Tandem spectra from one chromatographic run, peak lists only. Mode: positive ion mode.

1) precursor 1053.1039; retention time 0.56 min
86.097   5
132.098   22
205.060   5
220.034   3
220.062   5
221.035   4
773.543   4
860.910   5
920.958   5
922.013   100
922.346   5
923.015   28
924.003   10

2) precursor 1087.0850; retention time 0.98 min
120.081   6
159.029   10
166.088   17
167.084   8
204.045   7
241.996   5
290.085   10
291.040   5
306.060   12
922.010   100
923.016   24
923.123   5
924.016   5

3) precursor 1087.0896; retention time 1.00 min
120.078   7
149.057   8
166.084   24
204.047   5
210.055   9
290.080   8
291.046   5
299.953   8
306.067   9
610.160   8
921.405   6
922.008   100
923.010   23

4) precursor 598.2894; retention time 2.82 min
86.058   16
136.072   17
143.079   21
143.115   25
145.093   23
152.076   16
155.083   21
157.131   16
171.073   27
171.109   18
175.030   15
189.088   33
223.112   18
242.149   15
245.118   15
268.139   14
285.134   18
342.174   19
410.183   16
412.220   42
419.194   15
428.200   100
428.695   15
429.203   23
430.196   27
447.734   15
451.194   15
513.235   96
513.306   15
513.736   21
514.236   19
514.743   14
519.304   16
549.235   15
570.278   16
595.208   15

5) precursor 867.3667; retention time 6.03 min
96.920   9
139.056   11
140.066   10
150.811   8
176.068   12
198.860   9
258.817   9
280.917   8
300.039   8
300.956   7
302.040   7
349.359   6
386.110   10
389.018   8
401.984   13
425.055   7
437.192   24
453.165   100
454.174   31
454.235   10
455.168   9
456.175   14
463.188   11
484.331   7
486.105   8
526.864   8
530.942   7
545.037   10
606.557   7
621.104   7
622.914   7
638.730   7
763.019   8
797.931   10
822.253   11
865.342   9

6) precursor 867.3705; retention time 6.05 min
82.948   11
140.992   8
275.084   7
276.930   6
284.896   8
299.176   6
322.260   6
385.228   8
391.315   7
437.191   7
437.280   6
438.198   10
443.241   7
450.236   8
451.811   8
453.165   100
453.219   13
453.270   8
454.172   36
455.190   7
456.163   15
484.069   10
494.216   10
594.190   9
600.491   6
603.539   6
606.003   8
606.530   12
609.438   8
655.101   6
678.020   8
688.808   6
719.207   7
726.009   7
804.999   7
865.290   7

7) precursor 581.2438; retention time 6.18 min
120.080   20
129.105   13
138.047   10
156.980   13
163.035   12
166.092   10
166.134   10
168.073   14
168.115   13
178.092   17
195.007   10
207.018   9
228.904   10
251.054   13
277.076   10
281.991   10
301.954   10
314.887   13
332.242   14
343.971   12
357.205   10
361.225   15
376.943   10
378.264   11
395.870   12
405.150   10
426.260   12
437.192   100
437.269   12
438.196   58
439.198   12
455.206   10
465.853   12
512.046   10
522.871   11
543.052   15

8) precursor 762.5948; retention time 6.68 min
184.072   100
185.072   11
186.052   9
191.176   9
195.007   9
203.047   8
254.144   10
303.081   10
309.195   9
313.284   9
319.049   9
327.894   9
353.044   9
356.766   10
371.165   9
397.148   9
423.961   9
437.181   9
437.497   8
442.985   9
459.252   9
512.406   9
519.309   9
526.390   8
545.905   11
597.956   9
615.899   9
619.555   13
627.292   9
648.134   10
649.927   8
694.810   12
727.424   11
745.316   9
759.641   8
760.616   9

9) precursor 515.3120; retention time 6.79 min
86.089   13
87.099   15
104.104   14
105.106   11
109.098   12
140.070   10
146.981   21
178.118   13
184.092   10
204.082   12
212.053   11
227.205   10
259.980   13
274.998   12
288.872   12
305.192   14
319.120   11
324.240   13
325.935   15
332.938   9
337.067   11
340.228   11
346.223   11
357.145   10
387.279   12
397.259   10
404.811   10
427.287   10
437.231   13
444.216   10
447.158   12
454.723   12
459.250   100
460.248   28
461.253   19
464.023   11

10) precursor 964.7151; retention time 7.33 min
115.090   5
117.093   5
175.132   6
184.075   4
216.059   5
238.028   3
268.015   3
271.201   5
294.150   4
311.314   3
313.013   4
314.136   4
341.307   31
342.307   12
366.158   3
397.354   4
419.927   4
421.273   8
423.307   5
453.219   4
464.314   26
465.316   6
479.296   5
480.006   3
482.325   100
482.514   5
483.326   34
484.341   5
487.500   5
495.246   3
504.305   4
557.362   4
576.030   5
577.531   4
776.266   3
909.575   4

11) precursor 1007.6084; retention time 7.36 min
90.112   5
176.071   5
180.089   6
184.077   15
287.145   7
314.034   5
341.314   5
366.131   7
397.200   6
400.658   5
421.265   6
429.962   5
451.038   5
465.278   7
482.322   6
504.318   21
504.374   5
505.326   7
512.203   6
521.340   5
524.367   30
525.372   10
526.288   100
526.372   11
527.120   5
527.293   21
527.349   8
528.286   10
530.219   5
575.505   5
636.106   5
763.475   5
773.084   5
788.509   6
835.714   5
1002.573   6

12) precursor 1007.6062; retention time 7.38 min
89.103   11
104.104   16
127.053   15
132.101   12
184.077   15
185.091   12
275.137   10
398.802   10
447.742   10
461.261   10
465.229   11
474.945   11
482.312   13
483.339   14
484.314   11
504.303   23
505.303   14
507.933   12
524.371   100
525.381   50
525.870   15
526.290   68
526.358   10
527.290   39
528.278   13
546.355   11
628.094   9
650.149   10
660.438   12
724.243   10
728.566   13
835.610   12
879.392   10
1003.638   11
1005.029   10
1005.439   13

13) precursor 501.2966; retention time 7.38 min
95.085   6
105.105   5
111.115   5
120.967   6
139.091   7
164.011   4
171.136   6
184.073   4
194.017   5
195.005   5
226.101   5
257.246   5
279.879   5
283.334   5
291.225   4
292.114   5
293.155   4
313.105   5
325.081   4
336.710   5
341.163   4
341.305   21
341.791   4
342.307   4
349.066   5
350.088   5
364.284   6
372.165   4
443.056   5
443.251   20
444.255   7
461.167   4
461.265   100
462.267   12
486.315   6
499.372   5

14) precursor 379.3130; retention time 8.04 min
102.053   6
107.059   7
109.098   6
111.034   5
125.000   9
128.987   6
130.023   4
135.002   4
140.996   7
141.065   5
145.817   3
166.059   5
181.070   5
182.081   11
183.095   6
184.075   5
195.087   6
196.097   6
210.906   3
220.986   5
229.033   4
233.140   6
237.139   5
265.256   5
289.082   5
295.146   6
307.300   5
310.314   6
320.328   4
326.854   3
332.263   4
337.195   3
337.337   3
361.297   4
377.379   9
379.309   100

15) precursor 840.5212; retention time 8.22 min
118.973   11
123.082   14
135.118   11
146.983   12
147.992   13
164.998   12
184.072   100
185.080   12
186.076   11
204.088   24
235.983   12
292.968   11
331.231   12
441.418   11
493.381   10
537.443   12
538.425   11
577.514   18
578.503   11
579.661   11
592.563   11
657.499   11
667.466   13
697.469   12
723.505   17
724.506   18
724.773   11
725.560   14
782.562   19
807.138   11
808.588   12
836.687   18
837.580   10
838.380   12
838.663   10
838.716   13

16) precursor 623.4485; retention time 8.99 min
86.091   6
125.002   7
140.106   6
162.054   6
166.077   9
179.146   6
181.115   5
183.918   5
184.073   100
185.078   19
200.171   5
229.148   5
252.275   5
264.268   13
281.081   5
282.268   6
300.195   7
312.876   7
327.332   7
336.363   5
395.174   5
398.278   6
407.262   7
433.374   5
437.339   5
439.395   7
458.367   7
467.408   5
473.132   5
497.287   6
507.405   7
509.602   6
521.290   6
536.260   7
540.309   6
549.524   6

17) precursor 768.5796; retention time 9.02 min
86.091   11
95.083   9
101.067   9
109.103   10
117.039   9
145.997   9
146.980   15
164.009   15
184.074   100
185.080   12
195.002   10
201.174   10
264.269   10
305.991   9
312.201   9
339.300   10
430.977   9
435.371   10
563.549   9
564.538   17
565.556   12
588.448   9
589.302   9
604.365   10
624.500   16
625.520   14
626.506   10
631.486   12
643.527   9
670.490   13
709.516   19
710.520   24
711.549   9
723.485   9
756.549   9
768.586   13

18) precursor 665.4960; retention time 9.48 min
86.089   11
95.081   13
97.065   12
98.105   12
125.129   12
151.148   14
171.113   15
172.129   13
184.074   16
186.082   12
200.115   14
218.132   14
233.985   13
264.267   34
269.267   15
278.235   12
282.274   14
290.185   11
303.167   13
349.256   14
351.194   12
353.227   28
369.176   13
409.256   21
420.253   16
503.503   21
523.470   68
524.467   38
526.473   14
551.315   17
552.342   12
607.385   18
647.495   15
660.265   14
663.480   40
665.496   100

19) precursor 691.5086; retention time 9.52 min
79.051   12
91.039   12
109.098   13
137.129   12
149.129   9
154.119   9
155.103   9
165.113   10
183.138   11
184.073   16
194.115   10
222.137   12
264.263   12
269.948   10
292.118   10
294.296   12
339.298   12
351.171   12
353.233   16
353.301   10
354.230   11
385.333   9
409.249   24
495.396   11
532.331   11
549.494   17
550.476   10
550.522   10
575.481   10
576.521   11
577.700   10
674.102   10
688.480   23
688.663   9
689.502   12
691.510   100

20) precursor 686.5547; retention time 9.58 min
87.042   56
101.069   62
109.101   59
112.084   68
124.077   51
137.101   71
149.025   60
149.119   51
173.113   65
207.135   51
227.129   100
228.126   51
229.143   76
265.260   60
269.183   56
277.222   50
278.275   58
301.139   51
321.229   56
335.271   54
340.301   69
341.289   59
388.230   58
389.224   52
405.003   57
464.392   65
493.387   78
494.386   92
519.386   61
533.427   71
534.490   60
542.488   53
549.487   52
651.474   51
673.633   51
684.446   94

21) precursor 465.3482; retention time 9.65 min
89.058   13
108.005   13
120.030   12
121.099   11
127.076   12
183.092   15
195.091   11
230.115   11
239.155   13
265.162   12
303.157   15
305.202   11
308.331   11
325.178   15
326.304   20
329.238   12
329.332   11
342.123   13
354.341   15
355.346   15
362.242   11
365.971   11
369.356   11
373.244   12
377.295   100
378.298   51
379.300   15
405.187   11
405.295   23
406.290   58
422.232   14
422.346   12
422.391   11
423.308   39
426.310   11
462.381   12

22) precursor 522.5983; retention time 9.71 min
84.038   6
85.098   8
102.071   6
105.067   7
113.077   5
123.094   6
133.095   6
160.124   5
169.127   8
184.070   7
209.108   5
254.281   5
255.163   6
265.146   5
268.298   7
270.310   10
270.338   6
282.312   6
286.156   4
333.319   5
335.256   6
377.256   5
378.308   7
379.290   7
381.327   9
405.287   5
432.200   5
436.479   8
448.235   4
474.500   6
478.435   6
503.388   5
517.137   4
519.373   5
519.889   4
522.598   100

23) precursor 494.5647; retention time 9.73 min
86.058   6
86.093   7
105.065   5
133.106   8
143.093   8
184.075   6
239.149   6
249.175   8
250.078   5
265.124   5
270.313   7
292.295   5
307.868   6
331.793   7
332.303   7
345.196   5
363.206   5
364.201   5
385.263   6
400.395   9
412.712   7
414.321   5
420.261   6
426.815   6
431.315   5
433.241   5
434.214   7
458.439   5
463.312   6
467.408   6
471.313   5
479.401   6
481.422   5
491.599   5
492.551   10
494.566   100

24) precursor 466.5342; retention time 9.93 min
81.067   8
86.102   6
105.075   8
117.084   5
120.067   5
126.069   8
126.089   7
131.831   4
133.085   6
147.113   9
184.071   7
197.131   7
205.058   8
213.233   9
216.915   6
217.105   7
239.198   5
242.288   14
244.260   4
263.863   7
266.282   7
277.244   10
280.303   5
297.332   4
318.176   6
339.348   8
355.329   4
373.109   7
373.228   5
376.156   8
423.356   5
429.686   4
440.287   8
464.361   4
464.429   9
466.535   100

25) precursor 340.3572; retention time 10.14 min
80.945   13
88.070   14
89.083   9
98.983   10
105.028   13
121.077   11
147.089   9
181.088   11
186.068   12
203.126   12
216.090   10
217.129   9
227.043   17
242.140   24
270.278   7
281.107   10
290.964   10
296.158   13
299.152   6
320.207   6
322.256   7
340.358   100

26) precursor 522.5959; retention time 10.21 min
86.102   5
99.041   6
182.058   7
184.070   4
220.029   5
242.248   4
243.285   4
254.277   5
257.269   6
268.295   5
269.305   5
270.318   6
271.319   4
282.281   5
282.312   8
283.174   7
366.009   5
378.353   4
381.328   6
382.338   4
414.911   4
422.321   5
427.201   5
433.133   5
436.487   5
481.284   4
483.151   4
492.548   6
492.576   8
493.550   6
518.122   4
518.231   4
518.833   5
519.262   4
520.574   8
522.597   100

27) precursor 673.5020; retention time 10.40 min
184.073   8
200.104   7
210.090   8
219.211   7
222.748   7
229.152   7
231.069   8
253.044   7
271.127   9
320.952   7
321.241   11
334.202   8
335.220   18
336.809   8
337.291   7
340.299   7
341.308   7
367.320   7
383.316   7
391.241   7
449.395   7
502.280   7
503.300   7
526.027   7
558.543   6
563.399   8
585.533   9
607.009   7
634.755   7
639.356   9
655.475   7
670.409   9
670.553   12
671.481   19
671.604   8
673.504   100

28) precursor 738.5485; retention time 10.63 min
107.081   4
120.968   5
123.118   5
131.066   5
146.981   5
164.006   4
184.072   19
185.076   4
194.999   5
230.984   5
258.153   4
285.252   5
287.260   5
310.241   4
313.267   5
433.233   4
441.865   4
511.808   4
522.590   5
536.233   4
551.503   4
575.501   8
576.507   6
577.529   5
587.479   6
591.495   5
597.464   5
599.526   4
601.510   8
618.497   7
641.522   4
652.286   4
673.516   4
717.599   5
735.468   8
738.551   100

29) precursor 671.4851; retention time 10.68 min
119.086   5
135.113   6
167.150   5
172.105   5
189.162   5
209.106   6
227.133   6
229.139   5
251.108   6
252.162   6
253.983   6
282.281   6
293.901   5
299.304   5
300.305   7
304.013   6
333.201   25
333.254   6
334.204   5
339.288   9
352.253   8
358.123   6
389.228   18
446.268   6
474.396   6
479.249   6
489.438   7
502.256   5
515.529   5
520.515   6
533.371   10
573.430   5
605.451   6
668.624   6
669.478   6
671.485   100

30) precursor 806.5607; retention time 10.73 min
87.044   13
137.947   15
146.982   33
166.085   16
184.073   100
208.006   11
247.230   12
257.081   11
260.163   11
289.177   11
328.337   12
367.304   15
439.337   14
441.360   11
503.290   11
507.437   12
571.412   11
621.492   22
625.513   14
626.511   20
681.498   13
738.548   49
738.607   15
739.551   37
740.570   11
741.561   12
747.492   15
749.505   16
749.562   12
750.596   20
769.494   13
780.570   14
802.636   18
804.525   11
804.575   12
806.572   20

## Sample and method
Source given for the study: Homo sapiens
Mass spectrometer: maXis
Preparation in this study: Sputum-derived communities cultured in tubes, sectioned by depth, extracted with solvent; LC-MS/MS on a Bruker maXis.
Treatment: tobramycin
Material: sputum culture section
Title: 3D WinCF Tubes
MassIVE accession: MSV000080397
